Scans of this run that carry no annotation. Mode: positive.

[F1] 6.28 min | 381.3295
99.8759 ... 1, 113.0169 ... 2, 129.0387 ... 2, 129.0477 ... 13, 131.0269 ... 2, 145.0427 ... 14, 176.0616 ... 1, 305.9377 ... 2, 305.9706 ... 4, 305.9985 ... 1, 347.2901 ... 1, 363.3181 ... 6, 365.2993 ... 5, 381.3294 ... 100

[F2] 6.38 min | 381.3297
86.0669 ... 1, 95.0164 ... 1, 119.9847 ... 1, 129.0480 ... 14, 131.0274 ... 2, 145.0428 ... 15, 147.0217 ... 1, 201.8799 ... 1, 265.9781 ... 1, 305.9308 ... 1, 305.9606 ... 2, 305.9886 ... 1, 347.2875 ... 2, 352.9662 ... 1, 363.3197 ... 5, 365.2987 ... 2, 381.3293 ... 100

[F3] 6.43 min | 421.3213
85.1017 ... 59, 86.1049 ... 26, 87.1084 ... 3, 127.1481 ... 3, 128.1516 ... 2, 149.0233 ... 100, 150.0266 ... 88, 151.0283 ... 42, 167.0342 ... 3, 168.0368 ... 3

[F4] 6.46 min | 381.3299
82.0958 ... 1, 113.0169 ... 1, 129.0480 ... 13, 131.0272 ... 2, 145.0428 ... 17, 147.0215 ... 1, 305.9556 ... 1, 305.9846 ... 1, 322.6575 ... 1, 345.2697 ... 1, 347.2872 ... 2, 351.0816 ... 1, 363.3186 ... 6, 365.2974 ... 4, 381.3294 ... 100

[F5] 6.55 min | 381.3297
113.0170 ... 1, 120.0374 ... 1, 129.0479 ... 13, 131.0271 ... 2, 145.0428 ... 13, 147.0219 ... 1, 283.9310 ... 1, 305.9601 ... 1, 324.8923 ... 1, 347.2876 ... 2, 363.3193 ... 6, 365.2983 ... 3, 381.3294 ... 100

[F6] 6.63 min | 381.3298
89.0344 ... 1, 113.0169 ... 2, 129.0480 ... 12, 131.0273 ... 2, 145.0429 ... 16, 179.9561 ... 1, 208.1463 ... 1, 295.7797 ... 1, 340.3571 ... 3, 347.2871 ... 2, 363.3188 ... 8, 365.2969 ... 2, 381.3294 ... 100

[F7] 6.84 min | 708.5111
118.0234 ... 4, 152.8589 ... 4, 305.9015 ... 10, 305.9316 ... 11, 305.9601 ... 8, 327.0794 ... 7, 383.1400 ... 27, 439.2027 ... 54, 450.1867 ... 5, 495.2657 ... 100, 549.8925 ... 5, 551.3283 ... 51, 602.3716 ... 4, 607.3907 ... 59, 611.7497 ... 5, 663.4547 ... 44

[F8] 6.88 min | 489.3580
80.9482 ... 8, 89.0602 ... 7, 95.8538 ... 5, 103.9751 ... 4, 112.1384 ... 5, 151.0968 ... 6, 168.9349 ... 5, 189.9409 ... 5, 216.9224 ... 8, 305.8630 ... 6, 305.8977 ... 9, 305.9267 ... 11, 305.9545 ... 6, 319.2843 ... 18, 321.8713 ... 5, 364.3423 ... 100, 390.9261 ... 5, 408.8506 ... 5, 409.1826 ... 6, 412.8655 ... 5

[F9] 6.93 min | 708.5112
200.0152 ... 2, 317.9786 ... 2, 327.0778 ... 9, 383.1403 ... 25, 439.2030 ... 49, 495.2657 ... 100, 551.3275 ... 57, 607.3906 ... 54, 624.4589 ... 2, 663.3391 ... 3, 663.4542 ... 50

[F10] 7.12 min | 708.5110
111.1195 ... 4, 305.8736 ... 12, 305.9038 ... 9, 305.9340 ... 5, 327.0781 ... 13, 330.9462 ... 4, 383.1398 ... 23, 439.2029 ... 49, 495.2000 ... 7, 495.2661 ... 100, 551.3275 ... 51, 607.3900 ... 55, 633.4975 ... 4, 663.4530 ... 44, 708.5071 ... 7

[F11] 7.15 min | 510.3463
85.0656 ... 2, 85.1015 ... 4, 87.0445 ... 2, 127.0754 ... 4, 149.0233 ... 12, 155.1066 ... 5, 171.0053 ... 3, 173.0603 ... 3, 189.0158 ... 6, 305.8603 ... 3, 305.8910 ... 3, 305.9197 ... 2, 329.1718 ... 16, 385.2915 ... 7, 469.3284 ... 100

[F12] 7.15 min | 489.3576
215.8358 ... 3, 265.0964 ... 4, 319.2838 ... 15, 324.2484 ... 4, 364.3418 ... 100, 408.7189 ... 4, 439.9341 ... 5, 447.3433 ... 6, 448.3475 ... 65

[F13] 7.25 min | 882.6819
85.1017 ... 20, 127.1117 ... 5, 127.1485 ... 3, 149.0233 ... 100, 167.0337 ... 17, 293.1743 ... 3, 305.7764 ... 2, 305.8034 ... 2, 307.1897 ... 3, 419.3149 ... 2

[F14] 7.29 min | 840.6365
85.1017 ... 14, 141.1636 ... 4, 149.0233 ... 100, 167.0340 ... 23, 205.0865 ... 3, 307.1897 ... 5, 349.2369 ... 3, 447.3462 ... 3

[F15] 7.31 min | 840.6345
85.1017 ... 12, 99.1170 ... 2, 141.1632 ... 4, 149.0233 ... 100, 167.0337 ... 26, 205.0860 ... 4, 307.1897 ... 5, 349.2376 ... 3, 447.3457 ... 3

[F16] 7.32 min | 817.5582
171.0051 ... 3, 189.0158 ... 5, 329.1718 ... 13, 371.2189 ... 57, 469.3284 ... 100

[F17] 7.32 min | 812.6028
85.1016 ... 10, 141.1635 ... 2, 149.0232 ... 100, 167.0337 ... 18, 205.0857 ... 4, 307.1902 ... 2

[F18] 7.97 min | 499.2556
80.9484 ... 100, 82.9454 ... 9, 83.0612 ... 4, 90.9771 ... 12, 91.9254 ... 4, 130.8694 ... 3, 158.9639 ... 11, 184.9103 ... 4, 226.9513 ... 15, 315.1575 ... 6, 439.2851 ... 9, 441.2965 ... 94

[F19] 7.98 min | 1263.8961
127.0571 ... 2, 194.0797 ... 2, 305.7626 ... 4, 305.7902 ... 5, 427.2820 ... 46, 428.2854 ... 22, 440.2889 ... 2, 441.2970 ... 100, 441.3577 ... 5, 442.3003 ... 57, 1211.0945 ... 2

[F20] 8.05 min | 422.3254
85.1017 ... 81, 86.1050 ... 44, 87.1082 ... 8, 113.0966 ... 2, 127.1482 ... 4, 128.1518 ... 4, 149.0233 ... 100, 150.0266 ... 73, 151.0283 ... 67, 152.0310 ... 24, 167.0343 ... 5, 168.0370 ... 6, 169.0392 ... 6

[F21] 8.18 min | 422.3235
85.1017 ... 79, 86.1049 ... 49, 87.1083 ... 9, 127.1482 ... 4, 128.1515 ... 4, 149.0233 ... 86, 150.0266 ... 100, 151.0282 ... 94, 152.0310 ... 31, 167.0339 ... 4, 168.0373 ... 7, 169.0386 ... 7, 170.0413 ... 3

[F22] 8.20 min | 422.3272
85.1017 ... 76, 86.1049 ... 48, 87.1082 ... 9, 127.1480 ... 5, 128.1515 ... 5, 149.0233 ... 80, 150.0266 ... 100, 151.0282 ... 92, 152.0310 ... 31, 167.0335 ... 3, 168.0369 ... 5, 169.0385 ... 7

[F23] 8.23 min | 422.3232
85.1017 ... 63, 86.1050 ... 43, 87.1083 ... 8, 127.1483 ... 3, 128.1516 ... 4, 149.0233 ... 82, 150.0266 ... 100, 151.0282 ... 89, 152.0310 ... 31, 167.0335 ... 2, 168.0373 ... 4, 169.0386 ... 5

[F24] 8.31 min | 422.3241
85.1017 ... 63, 86.1050 ... 39, 87.1083 ... 6, 127.1482 ... 3, 128.1515 ... 3, 149.0233 ... 85, 150.0267 ... 100, 151.0283 ... 93, 152.0311 ... 31, 167.0338 ... 3, 168.0370 ... 3, 169.0395 ... 3

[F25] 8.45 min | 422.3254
85.1017 ... 26, 86.1050 ... 16, 87.1084 ... 3, 149.0234 ... 82, 150.0267 ... 100, 151.0282 ... 87, 152.0310 ... 32

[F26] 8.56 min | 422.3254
85.1018 ... 23, 86.1049 ... 13, 87.1082 ... 3, 113.0961 ... 4, 122.0318 ... 2, 127.1485 ... 2, 149.0234 ... 88, 150.0267 ... 100, 151.0283 ... 100, 152.0311 ... 33, 169.0383 ... 2, 305.8708 ... 2

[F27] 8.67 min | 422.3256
85.1016 ... 25, 86.1051 ... 12, 113.0963 ... 4, 149.0233 ... 84, 150.0266 ... 100, 151.0283 ... 85, 152.0309 ... 28, 325.2703 ... 4

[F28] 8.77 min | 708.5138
383.1393 ... 26, 439.2029 ... 52, 495.2647 ... 100, 535.9075 ... 7, 551.3305 ... 58, 607.3905 ... 64, 663.4511 ... 58

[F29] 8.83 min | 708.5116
75.8742 ... 3, 91.9195 ... 4, 98.1140 ... 2, 248.0841 ... 3, 327.0766 ... 13, 383.1393 ... 24, 439.2029 ... 54, 469.0404 ... 3, 495.2658 ... 100, 551.3295 ... 52, 607.3907 ... 53, 663.4536 ... 51, 671.4160 ... 4, 675.9252 ... 3

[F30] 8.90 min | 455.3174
83.0862 ... 6, 149.0232 ... 41, 225.0075 ... 6, 259.2387 ... 5, 305.8625 ... 13, 305.8920 ... 13, 315.1557 ... 9, 455.3171 ... 100

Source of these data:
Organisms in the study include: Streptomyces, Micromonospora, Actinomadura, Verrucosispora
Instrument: Q Exactive
Study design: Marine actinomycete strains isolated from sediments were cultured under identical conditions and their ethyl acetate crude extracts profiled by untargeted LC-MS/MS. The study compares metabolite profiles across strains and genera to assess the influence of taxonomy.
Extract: ethyl acetate
Material: bacterial culture crude extract
Strain: PTE-078
Medium: medium A1
Method: Q Exactive, C18, positive mode
Time: 7 days
Title: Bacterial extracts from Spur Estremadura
